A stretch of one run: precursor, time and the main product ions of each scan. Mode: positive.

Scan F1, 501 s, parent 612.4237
179.072[2%] 265.124[2%] 269.143[4%]
275.036[2%] 283.266[2%] 315.103[4%]
351.147[2%] 389.179[3%] 609.334[4%]
609.417[4%] 609.920[3%] 610.348[2%]
610.421[2%] 612.425[100%]

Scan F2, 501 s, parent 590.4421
87.045[6%] 115.080[7%] 117.094[18%]
143.037[5%] 157.123[9%] 175.135[11%]
180.990[9%] 265.128[6%] 397.234[5%]
533.267[11%] 587.424[100%] 588.431[29%]

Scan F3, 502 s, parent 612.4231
175.134[2%] 259.040[2%] 269.139[5%]
275.034[2%] 315.101[4%] 351.147[2%]
389.180[2%] 543.243[3%] 609.352[2%]
609.418[3%] 609.924[3%] 610.329[2%]
610.390[2%] 610.453[2%] 612.422[100%]

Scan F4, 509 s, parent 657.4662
309.282[1%] 338.114[1%] 340.119[1%]
654.507[1%] 655.406[1%] 655.453[3%]
657.465[100%]

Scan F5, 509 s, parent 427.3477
95.090[4%] 425.347[6%] 427.346[100%]

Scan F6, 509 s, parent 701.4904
337.108[6%] 338.112[3%] 365.145[6%]
698.475[3%] 699.478[5%] 701.493[100%]

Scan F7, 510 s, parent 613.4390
203.020[1%] 317.175[2%] 451.284[1%]
459.286[2%] 506.289[1%] 507.296[1%]
610.427[2%] 611.354[2%] 611.417[19%]
611.862[1%] 611.917[15%] 613.440[100%]

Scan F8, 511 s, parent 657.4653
245.140[2%] 338.108[2%] 655.443[4%]
657.464[100%]

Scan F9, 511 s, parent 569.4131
311.292[2%] 312.302[1%] 368.361[14%]
369.363[3%] 394.380[1%] 567.375[3%]
567.864[1%] 569.412[100%]

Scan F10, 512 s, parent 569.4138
123.116[4%] 287.146[2%] 311.301[5%]
368.357[13%] 369.365[4%] 394.374[2%]
566.419[2%] 567.374[2%] 567.874[2%]
569.411[100%]

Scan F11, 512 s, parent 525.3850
211.096[2%] 522.610[3%] 523.365[10%]
525.385[100%]

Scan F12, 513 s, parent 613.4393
127.116[4%] 283.267[3%] 317.177[6%]
337.108[5%] 459.284[3%] 461.288[3%]
505.289[4%] 610.394[3%] 611.416[29%]
611.918[17%] 613.437[100%]

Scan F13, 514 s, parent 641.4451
117.092[1%] 337.113[2%] 447.302[2%]
638.502[2%] 638.924[2%] 639.389[5%]
639.436[3%] 639.936[2%] 641.447[100%]

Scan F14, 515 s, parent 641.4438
117.096[1%] 305.162[1%] 447.297[1%]
638.356[1%] 638.418[2%] 639.385[1%]
639.437[3%] 641.444[100%]

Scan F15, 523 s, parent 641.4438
305.163[8%] 638.488[5%] 639.388[10%]
641.444[100%]

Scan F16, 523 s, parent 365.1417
105.033[7%] 105.072[9%] 117.074[10%]
131.087[7%] 133.099[16%] 143.092[5%]
145.106[16%] 147.117[9%] 159.120[20%]
161.137[6%] 173.135[6%] 365.142[100%]

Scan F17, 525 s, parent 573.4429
149.061[3%] 237.001[3%] 337.109[11%]
365.144[4%] 411.371[3%] 570.431[4%]
571.426[5%] 573.441[100%]

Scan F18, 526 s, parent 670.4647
389.250[1%] 667.416[3%] 667.477[3%]
667.525[8%] 667.909[1%] 668.420[2%]
668.519[5%] 670.465[100%]

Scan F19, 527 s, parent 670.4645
117.094[1%] 186.125[1%] 505.335[1%]
621.431[1%] 667.417[3%] 667.519[4%]
668.400[1%] 668.458[1%] 668.517[3%]
668.951[1%] 670.465[100%]

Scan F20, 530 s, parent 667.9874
157.124[38%] 175.139[38%] 337.116[30%]
389.257[33%] 447.292[37%] 505.335[25%]
664.480[43%] 665.496[100%] 666.436[28%]

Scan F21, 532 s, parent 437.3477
119.087[1%] 121.104[1%] 123.120[1%]
149.133[1%] 173.133[1%] 177.169[1%]
213.129[1%] 401.328[2%] 419.339[3%]
420.343[1%] 437.348[100%]

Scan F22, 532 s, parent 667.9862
115.077[36%] 117.089[42%] 135.121[39%]
215.018[46%] 389.252[59%] 425.347[42%]
459.332[100%] 505.336[39%] 664.467[45%]
665.446[75%] 665.505[78%]

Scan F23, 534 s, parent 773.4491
337.108[28%] 338.112[4%] 459.329[100%]
460.334[44%] 461.336[6%] 771.512[2%]
771.560[5%]

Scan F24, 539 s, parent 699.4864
117.094[1%] 157.107[1%] 186.124[1%]
215.150[1%] 337.110[3%] 384.335[1%]
389.260[1%] 447.297[2%] 697.462[1%]
697.514[1%] 697.972[1%] 699.486[100%]

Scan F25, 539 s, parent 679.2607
108.088[7%] 115.075[2%] 117.094[5%]
157.123[4%] 175.136[4%] 337.108[42%]
338.113[12%] 365.141[100%] 366.144[22%]
367.147[3%] 677.428[2%]

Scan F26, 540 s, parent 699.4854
87.048[1%] 117.094[1%] 157.100[1%]
175.138[1%] 337.109[1%] 338.120[1%]
389.239[1%] 447.299[1%] 505.320[1%]
563.386[1%] 564.383[1%] 680.483[1%]
696.409[1%] 696.476[1%] 697.479[1%]
699.485[100%]

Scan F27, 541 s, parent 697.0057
115.079[20%] 175.140[26%] 337.105[28%]
349.184[18%] 389.256[26%] 447.299[67%]
505.340[29%] 563.389[27%] 621.422[20%]
679.478[19%] 693.468[76%] 694.465[100%]
695.480[50%]

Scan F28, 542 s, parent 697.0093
115.077[16%] 157.104[33%] 175.132[23%]
186.128[19%] 313.205[17%] 337.109[23%]
384.329[25%] 401.361[14%] 447.301[29%]
505.337[20%] 693.461[92%] 694.468[100%]
695.480[49%]

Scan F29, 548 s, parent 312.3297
88.076[8%] 102.094[5%] 105.036[19%]
149.062[56%] 312.331[100%]

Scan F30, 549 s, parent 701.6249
105.073[6%] 355.303[7%] 356.307[4%]
365.136[9%] 367.308[4%] 384.330[100%]
385.337[35%] 386.338[4%] 400.331[4%]
401.358[48%] 402.356[11%] 417.354[5%]
665.608[30%] 666.608[17%] 667.616[4%]
681.596[6%] 698.477[60%] 698.973[37%]
699.484[83%] 699.987[37%]

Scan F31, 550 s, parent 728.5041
117.094[2%] 157.106[1%] 175.130[1%]
186.126[2%] 313.197[1%] 389.253[2%]
447.300[1%] 505.336[1%] 563.376[1%]
621.426[1%] 724.972[2%] 725.428[1%]
725.493[2%] 726.507[2%] 728.505[100%]

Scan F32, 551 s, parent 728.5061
117.094[1%] 175.134[1%] 186.128[1%]
313.198[1%] 389.258[1%] 447.304[1%]
505.334[1%] 506.344[1%] 563.401[1%]
621.422[1%] 679.463[1%] 724.972[1%]
725.500[1%] 726.515[1%] 728.505[100%]

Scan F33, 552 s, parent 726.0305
175.133[63%] 233.175[43%] 337.102[37%]
389.260[88%] 447.299[94%] 505.338[54%]
563.380[74%] 621.324[33%] 621.430[35%]
640.922[32%] 667.346[39%] 679.471[58%]
722.505[37%] 723.402[100%] 723.589[47%]
724.397[66%] 724.469[100%]

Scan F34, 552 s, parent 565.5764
281.299[22%] 282.282[100%] 283.287[16%]
299.313[19%] 300.312[7%] 309.330[24%]
310.315[100%] 311.318[34%] 327.342[35%]
563.392[5%] 563.436[7%] 565.578[15%]

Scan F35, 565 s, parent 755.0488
115.079[27%] 117.092[46%] 157.123[19%]
175.134[36%] 206.142[20%] 233.176[28%]
313.203[29%] 337.106[35%] 389.259[88%]
390.255[25%] 447.294[68%] 505.343[100%]
506.337[24%] 563.387[39%] 564.395[26%]
603.419[22%] 621.427[31%] 623.424[19%]
679.463[22%] 680.467[29%] 737.505[32%]

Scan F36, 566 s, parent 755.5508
115.076[27%] 117.092[53%] 175.133[29%]
186.126[47%] 233.179[25%] 255.155[25%]
313.204[30%] 331.215[30%] 337.111[23%]
389.247[33%] 445.286[27%] 447.296[100%]
448.301[25%] 503.324[24%] 505.344[56%]
506.347[35%] 563.388[52%] 564.378[28%]
621.421[74%] 622.416[24%] 679.469[64%]
737.507[33%]

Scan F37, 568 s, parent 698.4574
87.046[6%] 101.062[5%] 125.098[5%]
189.116[8%] 227.130[11%] 337.109[11%]
397.231[9%] 398.235[4%] 401.350[5%]
415.241[11%] 511.408[8%] 675.456[7%]
675.947[8%] 698.457[100%]

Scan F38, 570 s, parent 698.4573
384.340[9%] 401.357[5%] 415.232[9%]
675.451[7%] 698.457[100%]

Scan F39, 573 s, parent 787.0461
117.091[1%] 175.136[3%] 215.172[1%]
260.238[1%] 337.110[2%] 389.255[1%]
429.287[1%] 447.301[2%] 505.335[2%]
563.383[2%] 621.432[2%] 679.476[1%]
737.496[1%] 785.541[4%] 787.048[100%]

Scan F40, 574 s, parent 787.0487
115.079[1%] 117.093[2%] 157.104[1%]
175.134[1%] 186.125[1%] 215.151[1%]
291.221[1%] 389.256[1%] 447.294[2%]
505.340[2%] 563.379[1%] 621.419[1%]
679.466[2%] 680.468[1%] 737.516[1%]
785.543[7%] 787.048[100%]

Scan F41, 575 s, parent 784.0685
99.082[33%] 117.092[86%] 157.119[70%]
159.142[35%] 175.135[85%] 186.128[98%]
215.153[31%] 233.178[57%] 261.226[41%]
313.202[30%] 337.102[44%] 389.256[87%]
447.299[96%] 503.327[38%] 505.344[100%]
563.380[73%] 570.529[29%] 621.426[69%]
679.476[74%] 781.600[33%]

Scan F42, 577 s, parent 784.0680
101.098[25%] 115.075[62%] 117.093[100%]
157.125[24%] 175.136[83%] 186.122[59%]
215.151[29%] 233.179[31%] 313.204[33%]
331.220[23%] 337.104[33%] 365.139[33%]
389.255[62%] 447.296[66%] 505.340[81%]
563.379[65%] 564.388[28%] 621.430[63%]
679.465[39%] 736.508[22%] 737.507[28%]

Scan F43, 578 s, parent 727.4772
704.484[8%] 704.969[6%] 725.501[5%]
727.478[100%]

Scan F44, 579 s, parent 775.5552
99.083[27%] 115.077[60%] 117.092[100%]
157.105[22%] 157.123[25%] 175.134[57%]
186.126[28%] 233.176[37%] 313.202[19%]
331.214[40%] 387.236[21%] 389.255[80%]
445.278[35%] 447.296[76%] 448.301[28%]
503.321[21%] 505.339[74%] 561.367[18%]
563.383[61%] 564.383[21%] 621.422[53%]
622.435[26%] 677.451[19%] 679.465[55%]
680.466[18%] 737.510[47%] 738.511[18%]
772.029[20%]

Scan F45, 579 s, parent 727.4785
117.092[6%] 725.502[6%] 727.479[100%]

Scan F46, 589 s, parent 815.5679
99.085[1%] 115.076[1%] 117.093[2%]
157.108[1%] 175.134[1%] 187.136[1%]
291.220[1%] 331.214[1%] 337.106[1%]
389.251[1%] 447.301[2%] 448.298[1%]
505.343[1%] 506.346[1%] 561.368[1%]
563.379[1%] 564.381[1%] 621.423[1%]
634.577[1%] 679.463[1%] 737.503[1%]
795.554[1%] 815.567[100%]

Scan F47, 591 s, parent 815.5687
99.081[1%] 117.094[1%] 186.126[1%]
233.178[1%] 273.190[1%] 331.212[1%]
337.107[1%] 389.252[1%] 438.293[1%]
447.298[2%] 505.341[2%] 506.346[1%]
563.384[2%] 564.388[1%] 621.424[1%]
634.583[1%] 677.453[1%] 679.467[1%]
737.508[1%] 813.542[1%] 815.566[100%]

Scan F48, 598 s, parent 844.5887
157.129[2%] 337.106[1%] 389.265[1%]
505.353[1%] 621.429[2%] 679.479[2%]
795.540[2%] 844.588[100%]

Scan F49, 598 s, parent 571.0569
138.095[8%] 156.102[6%] 207.020[7%]
249.062[7%] 568.492[9%] 569.505[7%]
571.058[100%]

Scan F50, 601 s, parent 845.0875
117.094[1%] 337.106[1%] 389.253[1%]
505.329[1%] 563.381[3%] 621.425[2%]
679.462[2%] 737.518[2%] 795.558[2%]
843.580[11%] 845.090[100%]

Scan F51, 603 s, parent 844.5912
99.083[1%] 117.093[2%] 186.125[2%]
389.259[1%] 505.335[2%] 563.369[1%]
621.432[4%] 737.517[2%] 844.585[100%]

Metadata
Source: Homo sapiens
Mass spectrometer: maXis
Preparation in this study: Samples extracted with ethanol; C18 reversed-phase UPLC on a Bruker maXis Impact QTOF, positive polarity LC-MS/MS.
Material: skin swab
Method: C18 RP-UPLC maXis Impact positive mode
Clinical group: healthy late preterm infant
Keywords: SEED, untargeted metabolomics, skin, fecal, oral
Accession: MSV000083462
